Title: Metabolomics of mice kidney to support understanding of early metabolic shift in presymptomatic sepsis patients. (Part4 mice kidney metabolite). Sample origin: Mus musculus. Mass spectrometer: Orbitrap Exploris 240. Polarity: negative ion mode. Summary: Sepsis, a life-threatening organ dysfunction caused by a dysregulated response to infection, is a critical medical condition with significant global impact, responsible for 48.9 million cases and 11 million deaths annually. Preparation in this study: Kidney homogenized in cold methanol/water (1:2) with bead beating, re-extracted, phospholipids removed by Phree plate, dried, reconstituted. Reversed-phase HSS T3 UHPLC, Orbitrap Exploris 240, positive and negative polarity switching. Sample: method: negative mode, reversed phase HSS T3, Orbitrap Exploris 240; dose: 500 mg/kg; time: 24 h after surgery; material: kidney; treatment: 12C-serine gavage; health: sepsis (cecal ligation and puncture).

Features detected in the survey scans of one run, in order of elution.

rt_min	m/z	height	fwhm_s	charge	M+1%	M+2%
6.46	258.135	1.6e5	3	-	-	-
6.46	278.125	1.5e5	3	-	-	-
6.46	321.007	1.4e5	3	-	-	-
6.46	213.964	1.4e5	4	-	-	-
6.46	358.981	1.4e5	3	-	-	-
6.46	346.112	7.6e4	3	-	-	-
6.46	390.019	5.0e4	3	-	-	-
6.47	332.125	2.3e5	3	-	-	-
6.47	314.209	2.1e5	3	-	-	-
6.47	390.134	1.3e5	3	-	-	-
6.47	389.223	8.1e4	3	-	-	-
6.47	428.202	6.7e4	3	1	43	-
6.47	392.183	6.2e4	3	-	-	-
6.48	378.065	3.1e5	3	-	-	-
6.48	230.103	1.8e5	3	-	-	-
6.48	586.270	1.8e5	3	-	-	-
6.48	357.214	1.5e5	3	-	-	-
6.48	368.036	1.2e5	3	-	-	-
6.48	476.169	7.8e4	2	-	-	-
6.48	535.275	5.3e4	3	-	-	-
6.48	342.088	5.1e4	3	-	-	-
6.49	332.165	1.6e5	3	-	-	-
6.49	375.170	9.4e4	5	-	-	-
6.49	502.245	9.2e4	3	-	-	-
6.49	898.501	7.5e4	3	-	-	-
6.49	428.251	7.2e4	4	-	-	-
6.49	446.158	4.9e4	6	-	-	-
6.50	406.050	4.1e5	3	1	17	-
6.50	375.120	2.8e5	3	-	-	-
6.50	396.022	2.5e5	3	-	-	-
6.50	166.051	1.3e5	3	-	-	-
6.50	364.162	7.7e4	4	-	-	-
6.50	201.077	7.6e4	3	-	-	-
6.50	415.202	6.9e4	3	-	-	-
6.50	681.840	6.4e4	3	-	-	-
6.50	645.304	5.9e4	3	-	-	-
6.50	456.294	5.4e4	4	-	-	-
6.50	463.144	5.1e4	16	-	-	-
6.50	860.493	5.0e4	3	-	-	-
6.51	525.276	3.5e5	2	1	31	-
6.51	189.113	1.3e5	3	-	-	-
6.51	271.166	8.6e4	4	-	-	-
6.51	614.316	7.4e4	3	-	-	-
6.51	257.049	5.4e4	3	-	-	-
6.51	507.319	5.1e4	3	-	-	-
6.53	230.997	3.1e5	3	-	-	-
6.53	377.133	3.1e5	3	-	-	-
6.53	499.239	3.0e5	5	1	28	-
6.53	363.065	2.3e5	3	-	-	-
6.53	388.005	2.0e5	3	-	-	-
6.53	331.128	1.8e5	3	-	-	-
6.53	421.223	1.7e5	5	1	25	31
6.53	649.393	1.4e5	2	-	-	-
6.53	353.036	1.2e5	2	-	-	-
6.53	399.115	1.2e5	2	-	-	-
6.53	365.065	1.2e5	3	-	-	-
6.53	390.002	1.1e5	3	-	-	-
6.53	307.130	1.0e5	3	-	-	-
6.53	294.102	9.9e4	3	-	-	-
6.53	318.110	9.8e4	3	-	-	-
6.53	216.124	9.8e4	3	-	-	-
6.53	448.241	9.5e4	5	-	-	-
6.53	406.067	7.5e4	3	-	-	-
6.53	203.092	7.3e4	2	-	-	-
6.53	431.251	7.1e4	5	-	-	-
6.53	399.272	6.9e4	3	-	-	-
6.53	390.170	6.8e4	3	-	-	-
6.53	743.911	6.6e4	3	-	-	-
6.53	362.057	6.2e4	3	-	-	-
6.54	295.112	3.9e5	3	-	-	-
6.54	364.188	1.6e5	3	1	20	-
6.54	478.181	8.6e4	4	-	-	-
6.54	374.128	7.9e4	3	-	-	-
6.54	443.251	7.5e4	3	-	-	-
6.54	654.394	6.9e4	3	-	-	-
6.54	608.368	5.9e4	2	-	-	-
6.54	865.912	5.4e4	3	2	91	-
6.55	433.133	4.0e5	3	-	-	-
6.55	655.416	3.5e5	3	1	38	-
6.55	189.077	2.5e5	3	-	-	-
6.55	188.093	1.9e5	3	-	-	-
6.55	358.198	1.8e5	3	-	-	-
6.55	599.274	1.6e5	3	2	59	-
6.55	489.236	1.4e5	3	-	-	-
6.55	785.898	1.2e5	3	2	95	-
6.55	200.093	9.3e4	4	-	-	-
6.55	470.298	5.4e4	3	-	-	-
6.56	343.199	3.6e5	3	1	15	-
6.56	385.246	3.3e5	5	1	17	-
6.56	379.161	2.0e5	3	1	21	-
6.56	493.154	1.7e5	3	-	-	-
6.56	780.916	1.1e5	3	2	93	-
6.56	529.250	9.7e4	3	-	-	-
6.56	457.192	9.0e4	3	-	-	-
6.56	403.199	8.5e4	3	-	-	-
6.56	373.188	8.4e4	3	-	-	-
6.56	272.114	7.0e4	5	-	-	-
6.56	451.234	5.8e4	3	-	-	-
6.57	444.196	1.8e5	3	-	-	-
6.57	725.432	7.3e4	3	-	-	-
6.58	330.204	3.9e5	3	-	-	-
6.58	599.198	2.6e5	3	-	-	-
6.58	430.181	1.3e5	3	-	-	-
6.58	521.182	1.3e5	3	-	-	-
6.58	531.210	1.2e5	2	-	-	-
6.58	548.200	8.8e4	3	-	-	-
6.58	485.204	7.0e4	3	1	40	-
6.58	403.162	6.6e4	2	-	-	-
6.59	316.188	3.8e5	3	1	16	-
6.59	368.036	3.0e5	3	-	-	-
6.59	370.033	2.1e5	3	1	31	-
6.59	372.099	1.5e5	3	-	-	-
6.59	279.148	8.0e4	3	-	-	-
6.59	422.193	6.5e4	3	-	-	-
6.59	358.120	6.4e4	2	-	-	-
6.59	347.092	5.7e4	3	-	-	-
6.59	417.218	5.4e4	4	-	-	-
6.60	357.164	4.1e5	3	1	16	-
6.60	311.159	3.5e5	3	-	-	-
6.60	343.096	3.3e5	3	-	-	-
6.60	544.372	2.6e5	3	-	-	-
6.60	588.398	2.3e5	3	-	-	-
6.60	415.220	2.1e5	3	-	-	-
6.60	333.068	2.1e5	3	-	-	-
6.60	458.212	1.8e5	7	1	23	-
6.60	414.186	1.8e5	3	-	-	-
6.60	345.096	1.7e5	3	-	-	-
6.60	342.088	1.6e5	3	-	-	-
6.60	379.146	1.5e5	3	-	-	-
6.60	578.356	1.4e5	3	-	-	-
6.60	384.099	1.3e5	3	-	-	-
6.60	386.099	1.3e5	3	-	-	-
6.60	369.044	1.3e5	3	-	-	-
6.60	380.196	1.2e5	7	-	-	-
6.60	411.084	1.2e5	3	-	-	-
6.60	334.177	1.2e5	4	-	-	-
6.60	359.140	9.5e4	3	-	-	-
6.60	401.071	8.8e4	3	-	-	-
6.60	456.081	8.5e4	3	-	-	-
6.60	390.225	7.0e4	6	-	-	-
6.60	391.043	6.7e4	3	-	-	-
6.60	376.070	6.1e4	3	-	-	-
6.60	541.268	6.0e4	3	-	-	-
6.60	332.060	5.9e4	3	-	-	-
6.60	344.219	5.8e4	3	-	-	-
6.60	199.181	5.7e4	3	-	-	-
6.60	406.198	5.6e4	10	-	-	-
6.60	392.050	5.1e4	3	-	-	-
6.61	286.177	3.5e5	3	1	18	-
6.61	444.225	3.0e5	3	-	-	-
6.61	710.855	1.1e5	2	2	84	-
6.61	380.183	9.9e4	3	-	-	-
6.61	530.356	9.7e4	3	-	-	-
6.61	448.170	9.4e4	3	-	-	-
6.61	370.154	9.0e4	3	-	-	-
6.61	366.146	8.1e4	3	-	-	-
6.61	530.187	7.8e4	3	-	-	-
6.61	392.219	7.6e4	3	-	-	-
6.61	400.170	7.5e4	3	-	-	-
6.61	615.409	6.5e4	7	-	-	-
6.61	631.404	5.2e4	3	-	-	-
6.62	436.245	3.0e5	2	1	23	-
6.62	333.113	2.9e5	3	-	-	-
6.62	371.266	2.2e5	3	-	-	-
6.62	535.163	1.6e5	2	-	-	-
6.62	380.230	1.2e5	3	-	-	-
6.62	387.225	1.2e5	4	-	-	-
6.62	525.134	1.1e5	2	-	-	-
6.62	501.218	1.1e5	4	-	-	-
6.62	278.001	7.6e4	3	-	-	-
6.62	259.119	6.8e4	3	-	-	-
6.62	423.201	5.5e4	3	-	-	-
6.64	705.407	3.9e5	3	1	33	32
6.64	336.989	3.2e5	3	1	23	-
6.64	732.427	2.8e5	2	1	29	-
6.64	485.223	2.7e5	3	1	20	-
6.64	260.054	2.6e5	3	-	-	-
6.64	274.130	2.6e5	3	-	-	-
6.64	291.991	2.5e5	3	-	-	-
6.64	783.423	2.1e5	3	-	-	-
6.64	715.436	2.0e5	3	-	-	-
6.64	669.431	1.9e5	3	1	34	-
6.64	407.206	1.6e5	3	1	17	26
6.64	281.963	1.5e5	2	-	-	-
6.64	317.939	1.3e5	3	-	-	-
6.64	326.960	1.3e5	3	-	-	-
6.64	274.989	1.3e5	2	-	-	-
6.64	434.226	8.8e4	4	1	46	-
6.64	728.413	8.6e4	3	-	-	-
6.64	417.236	8.5e4	4	-	-	-
6.64	236.073	8.4e4	3	-	-	-
6.64	728.349	7.6e4	3	-	-	-
6.64	916.452	5.9e4	3	-	-	-
6.64	328.957	5.8e4	2	-	-	-
6.64	157.087	5.7e4	3	-	-	-
6.65	222.081	3.7e5	3	-	-	-
6.65	375.131	2.0e5	3	-	-	-
6.65	489.124	1.8e5	3	-	-	-
6.65	421.137	1.8e5	3	-	-	-
6.65	411.108	1.6e5	3	-	-	-
